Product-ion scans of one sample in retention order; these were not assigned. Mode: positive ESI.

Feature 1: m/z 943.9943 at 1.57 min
181.076(14.39)
185.051(8.74)
265.937(12.38)
321.927(8.92)
431.950(8.74)
480.991(8.92)
505.039(7.29)
508.708(6.92)
560.059(4.92)
570.017(5.83)
628.128(6.92)
759.028(4.19)
774.978(5.83)
781.026(6.92)
790.997(5.65)
926.078(6.38)
940.529(6.38)
943.984(100.00)

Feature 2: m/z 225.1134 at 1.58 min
105.033(52.08)
167.078(54.82)
195.936(100.00)
205.997(36.99)
207.078(54.82)
207.116(58.92)
209.148(79.46)
215.029(24.67)

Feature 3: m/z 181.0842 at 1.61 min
123.040(2.98)
135.081(4.31)
153.091(1.24)
159.931(2.68)
159.948(2.03)
159.971(4.02)
181.083(100.00)

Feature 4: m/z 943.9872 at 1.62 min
223.090(6.36)
259.091(3.24)
335.410(2.08)
404.987(7.17)
424.998(6.01)
429.899(3.01)
451.405(7.28)
509.899(4.39)
545.922(2.20)
565.938(5.09)
627.197(4.28)
629.110(4.86)
663.360(3.70)
706.105(3.47)
894.067(7.40)
902.011(6.01)
902.537(3.58)
944.000(100.00)

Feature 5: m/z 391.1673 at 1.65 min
105.032(7.64)
157.047(7.92)
161.991(7.92)
167.032(13.16)
181.093(8.06)
233.044(14.71)
233.077(100.00)
234.077(7.07)
234.129(5.94)
250.021(8.34)
251.044(6.51)
269.098(7.64)
294.084(5.94)
305.195(6.08)
325.174(6.79)
343.111(5.80)
347.998(7.21)
361.065(5.23)

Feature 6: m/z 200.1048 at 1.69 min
109.070(9.42)
125.094(14.39)
128.950(15.44)
155.075(14.92)
159.946(8.90)
171.012(8.90)
188.973(14.66)
200.107(100.00)

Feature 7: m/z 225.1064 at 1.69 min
107.052(100.00)
111.053(75.78)
133.103(75.78)
137.099(33.33)
163.073(39.40)
175.046(77.31)
189.172(71.25)
195.050(80.32)
207.083(48.51)
208.070(65.18)
209.112(62.13)

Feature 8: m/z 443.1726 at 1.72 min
183.104(7.79)
199.064(11.06)
207.048(7.01)
233.024(10.59)
233.075(100.00)
235.066(15.11)
264.228(5.76)
279.013(8.88)
281.109(10.13)
286.069(4.21)
291.027(5.92)
301.102(4.52)
337.100(6.23)
339.222(2.96)
368.102(8.10)
371.162(7.17)
389.129(6.70)
423.149(6.38)

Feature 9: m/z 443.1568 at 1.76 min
105.023(5.24)
231.067(8.17)
233.035(10.32)
233.079(100.00)
234.072(8.94)
235.082(6.78)
250.059(6.63)
315.095(8.17)
329.009(8.32)
367.430(2.77)
413.082(2.16)
437.953(10.02)

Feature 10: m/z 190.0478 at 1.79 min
144.036(11.70)
162.055(100.00)
163.043(23.80)

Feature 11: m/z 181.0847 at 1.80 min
110.950(34.61)
122.072(100.00)
137.025(48.07)
159.971(94.25)

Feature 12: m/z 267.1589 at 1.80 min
105.034(22.18)
109.104(34.72)
112.089(9.20)
191.048(25.10)
216.030(10.46)
230.908(8.37)
231.732(4.60)
248.031(9.63)
249.151(23.01)
263.878(10.88)
267.163(100.00)

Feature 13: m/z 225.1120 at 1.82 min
85.099(12.54)
106.033(14.62)
153.046(13.05)
204.056(9.14)
207.140(12.01)
209.097(11.75)
225.112(100.00)

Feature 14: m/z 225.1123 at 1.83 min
105.035(12.26)
115.077(7.60)
119.046(5.70)
121.105(10.53)
137.083(7.77)
149.104(8.47)
165.090(15.20)
172.947(1.90)
173.138(6.39)
189.160(6.05)
196.070(12.43)
207.136(22.80)
209.147(7.95)
225.114(100.00)

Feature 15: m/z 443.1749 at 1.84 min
130.112(18.44)
131.071(13.98)
141.093(8.74)
205.043(11.26)
215.008(5.24)
223.094(12.82)
225.116(8.15)
233.030(17.68)
233.080(100.00)
234.078(36.50)
241.107(15.54)
242.131(10.10)
261.112(17.09)
271.025(9.32)
279.092(9.90)
337.081(11.46)
353.163(6.60)
372.045(10.29)

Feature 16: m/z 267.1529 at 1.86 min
109.051(100.00)
131.971(100.00)
165.073(62.67)
173.098(48.01)
196.994(54.69)
199.078(60.01)
205.025(60.01)
209.078(48.01)
211.060(49.32)
214.115(81.33)
215.023(64.02)
227.068(50.68)
242.999(24.01)
246.887(58.66)
249.141(62.67)
249.154(76.01)
251.096(41.34)
253.998(78.67)

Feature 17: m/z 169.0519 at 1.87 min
108.052(14.01)
123.043(18.47)
141.058(12.10)
142.047(20.39)
169.050(100.00)

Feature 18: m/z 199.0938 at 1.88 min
95.038(13.87)
106.038(18.15)
113.075(8.05)
140.044(3.77)
140.065(6.85)
155.112(6.34)
164.070(8.56)
180.107(10.44)
182.130(7.53)
183.106(8.56)
199.093(100.00)

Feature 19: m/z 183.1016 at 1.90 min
93.063(6.59)
97.065(11.91)
97.977(4.23)
99.047(5.12)
101.059(5.91)
109.098(6.30)
111.072(3.94)
125.053(15.84)
141.918(4.14)
159.949(4.82)
159.975(11.81)
165.051(5.02)
165.088(22.74)
166.035(4.82)
166.093(4.72)
170.033(7.48)
183.098(100.00)

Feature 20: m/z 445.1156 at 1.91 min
163.006(10.06)
169.051(9.90)
194.971(7.43)
219.008(8.75)
232.970(11.05)
233.022(12.05)
233.078(86.28)
234.019(10.06)
234.050(20.79)
234.069(27.22)
235.054(8.91)
245.043(10.56)
247.088(9.41)
277.215(6.93)
291.088(7.92)
313.076(7.76)
345.041(7.43)
445.112(100.00)

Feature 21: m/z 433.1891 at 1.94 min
118.084(5.28)
165.087(5.46)
171.061(6.11)
208.043(4.26)
217.062(7.22)
223.074(19.17)
223.100(27.88)
225.108(8.52)
232.998(4.44)
233.079(100.00)
233.190(4.63)
234.086(10.55)
235.073(8.98)
249.119(4.63)
259.049(4.72)
277.033(4.44)
324.062(5.83)
389.298(5.93)

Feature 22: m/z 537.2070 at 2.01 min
211.083(3.42)
223.086(4.19)
225.115(5.13)
229.091(3.13)
236.936(3.78)
273.067(3.78)
291.079(5.08)
309.194(3.54)
337.020(4.66)
337.104(100.00)
338.043(3.19)
338.107(21.53)
339.095(10.62)
340.139(3.66)
344.948(3.24)
365.136(11.57)
435.121(7.85)
469.080(3.54)

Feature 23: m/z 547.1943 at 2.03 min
141.083(1.46)
224.089(1.49)
233.008(1.46)
233.078(14.87)
234.080(1.94)
257.086(1.72)
285.181(1.63)
303.090(3.10)
307.168(1.58)
336.920(2.48)
337.006(4.17)
337.103(100.00)
338.044(1.49)
338.108(24.91)
339.079(2.08)
339.117(3.12)
365.146(2.42)
409.104(1.58)

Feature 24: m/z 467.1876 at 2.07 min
120.084(2.33)
152.111(2.63)
195.093(2.07)
197.022(2.33)
233.083(2.85)
252.931(3.23)
261.110(4.10)
265.146(4.23)
273.135(2.11)
285.040(2.20)
285.154(3.37)
292.688(2.03)
338.121(2.85)
344.117(2.11)
345.082(2.59)
427.013(2.20)
451.216(2.85)
467.189(100.00)

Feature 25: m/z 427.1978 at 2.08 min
116.041(5.64)
121.069(5.16)
158.058(4.92)
159.082(5.48)
161.089(8.14)
163.068(6.77)
175.088(7.98)
175.113(9.83)
187.106(6.77)
189.122(7.17)
201.121(7.65)
203.106(12.57)
225.082(7.98)
247.119(9.43)
247.174(7.01)
265.143(100.00)
266.148(33.59)
425.074(5.40)

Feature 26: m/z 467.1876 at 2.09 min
163.101(79.20)
186.071(73.99)
203.091(85.72)
205.039(63.62)
233.079(81.81)
261.107(70.11)
262.114(58.44)
266.847(59.75)
267.111(67.54)
273.058(61.02)
283.175(66.23)
288.119(62.32)
303.001(68.81)
313.097(58.44)
401.077(72.68)
424.199(55.83)
441.184(100.00)
447.213(100.00)

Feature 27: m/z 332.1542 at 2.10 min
105.032(8.73)
142.055(11.58)
149.060(100.00)
150.058(8.20)
162.028(9.63)
165.033(9.45)
167.065(11.23)
167.074(11.41)
171.077(8.56)
183.173(8.56)
226.062(7.67)
231.116(11.77)
255.137(8.02)
261.017(8.20)
295.100(8.73)
303.130(7.67)
308.017(8.73)
316.171(9.45)

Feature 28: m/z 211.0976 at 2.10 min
97.068(5.70)
104.991(6.95)
105.036(75.54)
105.989(9.32)
109.026(5.98)
112.096(2.22)
128.967(6.95)
149.018(5.15)
149.063(100.00)
150.065(7.51)
150.959(3.06)
153.075(6.95)
153.099(8.20)
165.084(7.65)
183.072(4.73)
195.045(6.40)
205.892(2.64)
211.102(53.42)

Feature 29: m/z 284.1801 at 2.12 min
89.064(72.29)
95.076(54.46)
105.019(58.42)
124.079(64.34)
133.083(72.29)
139.112(58.42)
162.065(57.42)
167.142(53.46)
169.045(67.33)
175.058(64.34)
187.104(59.42)
211.071(63.37)
215.039(63.37)
235.042(50.50)
252.058(54.46)
253.093(57.42)
265.138(100.00)
267.152(85.17)

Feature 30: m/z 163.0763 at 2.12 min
105.026(89.04)
117.093(100.00)
127.039(48.02)
147.079(50.00)

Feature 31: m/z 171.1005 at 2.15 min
81.028(13.42)
95.091(14.73)
99.084(11.32)
111.087(7.37)
125.082(10.27)
135.064(11.32)
161.076(19.47)
171.098(100.00)

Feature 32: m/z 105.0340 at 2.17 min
105.017(30.00)
105.033(100.00)

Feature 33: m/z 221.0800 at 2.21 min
162.060(1.13)
169.086(2.76)
185.131(3.05)
187.084(5.24)
187.102(4.53)
195.096(1.49)
197.007(2.83)
197.079(3.54)
218.815(2.05)
221.079(100.00)

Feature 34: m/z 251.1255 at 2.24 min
125.090(4.23)
140.002(9.30)
177.047(16.05)
187.095(5.91)
192.960(9.30)
197.870(7.89)
203.066(13.24)
206.971(14.09)
215.117(10.71)
230.074(15.21)
231.122(10.14)
234.075(12.95)
234.110(14.37)
247.077(19.15)
251.127(100.00)

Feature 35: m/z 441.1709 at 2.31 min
105.026(9.01)
137.059(10.34)
149.809(6.79)
213.156(7.09)
217.074(8.12)
227.129(9.60)
233.079(100.00)
234.071(10.05)
239.124(9.75)
241.109(10.19)
242.239(7.39)
253.046(7.24)
308.177(7.98)
309.169(6.50)
335.052(9.45)
415.055(7.39)
423.176(7.24)
438.188(8.42)

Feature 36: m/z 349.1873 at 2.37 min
95.090(13.10)
181.111(10.19)
184.073(12.68)
188.078(13.31)
192.059(9.77)
200.113(8.53)
223.117(17.05)
231.049(10.39)
239.112(10.39)
241.041(11.85)
279.088(9.56)
283.058(9.98)
283.097(17.26)
303.094(9.98)
315.054(11.43)
329.235(8.31)
347.293(8.94)
349.188(100.00)

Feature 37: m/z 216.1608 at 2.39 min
102.038(11.05)
102.059(12.82)
109.090(12.82)
125.061(12.82)
137.137(11.30)
152.139(14.82)
155.105(14.07)
165.061(18.09)
167.111(13.82)
170.153(56.54)
179.100(12.82)
181.124(16.83)
187.119(12.82)
195.049(17.09)
196.035(21.86)
197.021(11.56)
197.053(16.08)
216.163(100.00)

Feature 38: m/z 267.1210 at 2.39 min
97.029(56.82)
114.063(77.24)
149.093(62.47)
153.012(48.87)
159.079(53.39)
162.027(61.34)
195.077(81.84)
205.059(52.26)
213.139(68.16)
222.070(62.47)
224.174(59.08)
233.119(100.00)
244.057(51.13)
249.158(72.72)
251.193(53.39)
259.026(61.34)
261.048(55.65)
265.085(61.34)

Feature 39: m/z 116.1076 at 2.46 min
92.102(11.25)
116.105(100.00)

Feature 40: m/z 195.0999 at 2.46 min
95.085(39.23)
172.969(66.65)
180.069(100.00)
190.993(45.11)

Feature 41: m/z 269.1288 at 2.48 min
95.094(18.79)
109.051(17.79)
153.104(18.12)
175.076(21.47)
179.073(17.44)
193.056(20.80)
193.092(16.44)
206.132(18.46)
207.158(22.49)
208.129(16.77)
213.040(16.77)
218.070(18.12)
226.173(17.11)
251.119(25.51)
251.142(19.13)
251.173(16.11)
252.165(27.86)
269.133(100.00)

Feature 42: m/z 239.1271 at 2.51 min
95.066(11.61)
101.023(9.03)
105.033(15.05)
141.097(5.81)
163.023(8.39)
163.078(100.00)
164.096(19.36)
179.060(10.32)
179.103(10.53)
192.137(11.18)
193.079(9.25)
193.119(11.40)
205.124(10.32)
221.090(8.39)
236.034(9.89)

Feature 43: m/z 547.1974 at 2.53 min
167.115(1.83)
184.174(2.56)
212.173(3.31)
230.176(3.23)
233.074(10.64)
234.087(2.17)
273.101(2.07)
307.092(1.89)
336.994(1.91)
337.105(100.00)
338.033(2.04)
338.107(14.26)
339.113(1.76)
365.140(3.54)
387.083(2.30)
387.127(2.87)
424.460(2.02)
521.193(1.89)

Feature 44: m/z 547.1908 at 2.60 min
228.164(1.55)
233.081(14.77)
235.088(1.71)
265.102(1.60)
271.119(2.07)
315.080(1.85)
317.121(1.73)
336.076(1.55)
337.003(2.12)
337.053(9.84)
337.104(100.00)
337.176(2.14)
338.108(19.51)
339.081(2.16)
339.116(1.73)
365.131(2.10)
365.164(1.55)
545.149(1.55)

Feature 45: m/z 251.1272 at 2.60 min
95.059(20.29)
119.092(13.88)
125.105(9.97)
131.085(8.90)
133.072(9.43)
157.091(9.78)
159.115(11.92)
163.071(9.97)
176.099(15.12)
189.129(10.32)
191.104(9.25)
213.084(8.54)
214.122(18.51)
215.116(9.08)
224.167(11.74)
232.116(9.25)
233.075(11.39)
251.128(100.00)

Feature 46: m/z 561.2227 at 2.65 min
195.027(7.51)
213.041(11.96)
231.053(22.06)
232.065(4.49)
249.067(21.68)
250.079(6.13)
261.114(3.07)
277.036(3.63)
285.136(3.41)
322.216(3.02)
327.073(3.02)
327.141(3.45)
337.072(4.23)
337.109(17.58)
387.132(100.00)
388.142(14.21)
403.098(3.97)
561.214(5.96)

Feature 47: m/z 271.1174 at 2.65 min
105.073(68.90)
149.060(26.55)
153.095(33.90)
169.069(29.93)
173.127(27.11)
195.054(31.07)
201.089(27.11)
213.083(27.68)
217.129(29.93)
226.152(29.93)
247.007(84.19)
247.028(100.00)
248.028(36.73)
253.147(56.51)
255.122(31.65)
265.038(25.99)
269.159(34.45)
269.188(26.55)

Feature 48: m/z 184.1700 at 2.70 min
91.059(5.99)
96.080(15.50)
107.085(17.97)
113.939(11.98)
123.114(47.18)
137.100(17.61)
140.039(20.78)
149.059(20.08)
156.136(14.44)
159.970(26.41)
160.972(19.37)
165.058(16.20)
165.088(29.59)
167.071(22.54)
167.108(100.00)
168.112(34.16)
177.984(15.50)

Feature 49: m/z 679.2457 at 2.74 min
195.091(1.13)
337.015(1.70)
337.044(3.78)
337.104(48.93)
338.070(4.04)
338.105(8.84)
339.111(2.22)
341.168(1.20)
363.186(1.08)
364.821(1.08)
365.135(100.00)
366.047(1.16)
366.078(1.68)
366.142(17.19)
366.200(1.20)
367.142(6.75)
367.208(1.53)
368.144(1.41)

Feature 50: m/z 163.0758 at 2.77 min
105.033(41.87)
106.019(10.21)
117.067(10.21)
129.088(9.79)
163.078(100.00)

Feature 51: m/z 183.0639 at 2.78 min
89.964(14.98)
97.973(11.71)
98.963(7.23)
123.042(12.05)
123.080(7.06)
137.091(8.09)
140.940(11.19)
155.085(10.85)
159.947(8.95)
165.090(4.82)
167.073(8.09)
183.063(100.00)

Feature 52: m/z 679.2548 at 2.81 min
120.079(1.30)
177.026(1.27)
191.074(1.25)
337.013(1.51)
337.105(58.84)
337.167(1.29)
338.106(11.07)
338.198(1.32)
339.110(3.71)
365.138(100.00)
365.201(1.78)
366.082(5.16)
366.138(16.59)
366.207(1.44)
367.142(3.73)
367.162(4.24)
383.171(1.59)
407.068(1.27)

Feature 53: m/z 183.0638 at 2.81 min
109.106(50.46)
113.913(16.22)
119.086(44.13)
121.056(17.12)
123.076(40.53)
131.981(45.06)
155.078(49.56)
159.963(69.40)
162.042(58.57)
165.094(92.80)
176.975(16.22)
177.973(100.00)

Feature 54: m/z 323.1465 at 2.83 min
97.065(5.37)
155.095(6.33)
164.068(5.85)
190.123(7.00)
199.164(6.71)
210.144(5.18)
214.129(6.42)
215.024(6.71)
230.069(5.56)
233.111(5.27)
279.130(6.42)
289.192(5.08)
305.122(6.71)
305.150(5.94)
321.086(5.18)
321.174(5.85)
321.234(11.41)
323.149(100.00)

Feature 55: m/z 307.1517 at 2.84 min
130.085(4.64)
155.076(7.05)
201.120(6.77)
205.133(4.73)
207.117(4.73)
221.058(4.54)
225.082(7.33)
229.035(6.12)
233.072(3.62)
263.084(4.08)
263.170(4.27)
264.092(4.17)
284.049(5.29)
287.190(6.12)
289.132(3.99)
305.135(7.51)
305.190(3.99)
307.150(100.00)

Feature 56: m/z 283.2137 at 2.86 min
89.059(11.43)
93.072(11.43)
99.084(12.32)
111.113(11.96)
112.091(17.86)
123.039(23.03)
123.111(11.43)
143.105(12.32)
149.108(11.60)
167.070(10.89)
173.015(12.14)
181.049(11.78)
181.161(12.14)
225.076(14.28)
237.028(16.42)
265.152(24.10)
267.112(11.25)
283.217(100.00)

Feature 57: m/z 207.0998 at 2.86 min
99.044(49.07)
105.034(100.00)
115.039(60.89)
129.075(50.00)
149.041(32.73)
149.064(44.54)
165.126(32.73)
177.058(58.17)
181.831(21.81)
182.195(10.00)
189.089(27.27)

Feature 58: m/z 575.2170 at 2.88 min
233.059(5.67)
233.085(13.61)
249.108(4.00)
261.073(5.08)
261.111(28.37)
273.172(4.92)
285.140(4.86)
323.108(6.37)
335.124(4.81)
337.108(46.02)
338.104(5.83)
361.129(4.16)
365.134(100.00)
366.080(7.94)
366.140(27.88)
367.144(5.40)
443.148(5.94)
575.211(78.22)

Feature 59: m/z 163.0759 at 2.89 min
102.053(10.67)
105.014(5.40)
105.036(39.97)
105.067(8.53)
118.070(8.68)
131.053(5.55)
163.073(100.00)

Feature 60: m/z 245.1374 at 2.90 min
83.047(9.37)
91.055(8.91)
97.072(4.28)
97.092(6.29)
97.103(5.62)
105.034(8.30)
125.073(5.36)
125.097(23.63)
139.112(4.49)
167.152(3.88)
171.109(5.42)
173.099(4.82)
189.112(18.60)
190.118(7.83)
191.088(5.29)
226.180(4.55)
227.131(14.79)
245.135(100.00)

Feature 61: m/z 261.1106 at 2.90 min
97.103(5.98)
99.067(3.81)
152.120(5.17)
153.083(4.96)
162.060(3.88)
165.076(5.51)
171.096(6.19)
189.110(8.91)
198.189(3.60)
207.102(3.40)
227.093(4.49)
227.127(15.37)
227.161(11.42)
239.080(3.88)
245.059(4.49)
245.090(9.66)
245.138(32.30)
261.110(100.00)

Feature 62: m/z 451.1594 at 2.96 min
125.025(4.77)
137.060(5.14)
161.047(5.29)
185.086(5.14)
204.985(5.44)
233.064(10.58)
235.190(4.62)
237.074(4.47)
238.991(6.19)
254.175(4.25)
267.163(9.09)
294.178(5.14)
324.156(5.22)
334.119(6.56)
412.240(6.26)
449.156(4.99)
449.243(4.92)
451.161(100.00)

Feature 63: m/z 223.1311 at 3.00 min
95.066(5.14)
107.085(6.67)
121.101(13.75)
140.117(7.64)
149.097(5.97)
159.969(6.95)
162.092(7.09)
162.113(7.09)
163.073(10.55)
163.134(2.78)
165.906(3.05)
193.081(5.55)
197.011(10.42)
205.084(7.36)
207.138(4.31)
220.159(7.36)
221.052(7.22)
223.135(100.00)

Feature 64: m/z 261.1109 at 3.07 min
81.034(2.56)
95.054(3.59)
117.059(2.72)
125.096(3.76)
128.890(2.50)
174.067(2.07)
189.118(2.99)
209.115(3.65)
227.108(3.76)
227.135(2.50)
227.163(3.49)
235.065(1.91)
238.937(2.34)
245.045(2.01)
245.115(2.72)
245.148(2.18)
247.090(4.08)
261.111(100.00)

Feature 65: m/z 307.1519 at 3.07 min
95.085(3.15)
143.122(3.15)
161.089(7.02)
171.048(3.48)
175.103(4.59)
215.019(3.41)
222.186(3.21)
231.131(3.93)
245.052(3.80)
245.075(5.44)
249.150(3.67)
263.071(3.15)
269.182(3.15)
277.068(3.61)
305.135(21.31)
305.229(3.67)
305.253(3.74)
307.150(100.00)

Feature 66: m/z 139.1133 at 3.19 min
93.074(21.64)
95.085(21.46)
121.097(6.63)
139.114(100.00)

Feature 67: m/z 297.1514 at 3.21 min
93.069(22.64)
99.079(15.83)
107.047(87.79)
133.067(36.67)
165.078(23.05)
178.091(15.64)
190.046(15.43)
218.085(15.43)
223.076(32.67)
233.099(21.64)
237.094(45.70)
243.121(17.24)
251.103(19.04)
261.123(33.86)
279.138(100.00)
279.209(20.24)
279.231(17.83)
280.142(41.67)

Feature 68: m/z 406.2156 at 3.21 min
104.063(31.25)
107.052(32.50)
138.065(32.50)
149.059(35.01)
179.111(33.74)
195.106(34.38)
201.105(42.50)
207.063(34.38)
209.064(51.86)
262.032(43.12)
263.096(45.63)
288.074(31.25)
297.105(33.74)
337.088(76.86)
339.205(34.38)
389.087(35.01)
389.194(100.00)
396.210(38.75)

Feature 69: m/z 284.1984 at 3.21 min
107.094(30.35)
165.095(29.90)
181.075(27.22)
201.101(25.00)
209.122(31.25)
215.026(27.67)
225.030(39.71)
242.179(31.25)
247.172(25.43)
247.224(31.25)
252.173(26.33)
253.083(48.65)
262.069(27.67)
263.084(26.78)
265.238(49.55)
268.111(26.33)
268.144(33.92)
284.200(100.00)

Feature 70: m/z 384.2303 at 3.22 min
89.061(52.47)
90.062(54.44)
151.065(49.51)
173.118(61.39)
177.120(46.52)
182.109(56.41)
185.105(68.29)
195.102(100.00)
213.114(48.52)
279.104(48.52)
283.134(92.06)
292.114(53.45)
304.114(78.21)
321.172(48.52)
347.112(49.51)
349.215(61.39)
364.214(68.29)
367.222(51.48)

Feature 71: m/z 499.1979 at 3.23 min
144.112(8.06)
149.050(8.74)
151.032(9.42)
186.185(9.29)
197.121(7.92)
233.073(21.86)
257.052(8.74)
261.113(14.07)
271.108(19.95)
281.151(9.97)
291.088(8.47)
337.078(20.35)
337.105(35.38)
339.172(7.79)
466.056(8.20)
497.181(18.03)
497.264(10.25)
499.194(100.00)

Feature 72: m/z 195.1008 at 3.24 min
100.044(3.13)
107.038(5.11)
107.088(7.10)
133.081(6.05)
149.083(7.10)
150.099(8.25)
167.113(5.32)
178.095(5.43)
195.099(100.00)

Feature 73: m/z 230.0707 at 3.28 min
105.002(6.74)
105.033(100.00)
106.040(23.00)
145.019(9.06)
149.060(28.25)
150.059(34.59)
160.988(15.21)
163.029(12.66)
169.121(7.79)
179.006(21.35)
197.012(54.30)
197.993(8.47)
207.051(24.94)
212.096(12.43)
213.101(7.94)
215.021(62.55)
225.066(7.94)
230.071(83.35)

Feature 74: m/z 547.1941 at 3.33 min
233.081(11.52)
234.084(1.88)
267.113(1.09)
335.185(1.89)
337.105(100.00)
337.171(1.33)
338.105(18.97)
339.112(2.90)

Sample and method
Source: Homo sapiens
Mass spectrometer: maXis
Preparation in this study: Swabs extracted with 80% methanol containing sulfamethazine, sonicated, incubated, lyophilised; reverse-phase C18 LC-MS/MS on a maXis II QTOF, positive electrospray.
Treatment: decomposition of donor body outdoors
Material: skin swab
Method: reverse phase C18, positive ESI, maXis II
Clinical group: deceased
Extract: 80% methanol
Data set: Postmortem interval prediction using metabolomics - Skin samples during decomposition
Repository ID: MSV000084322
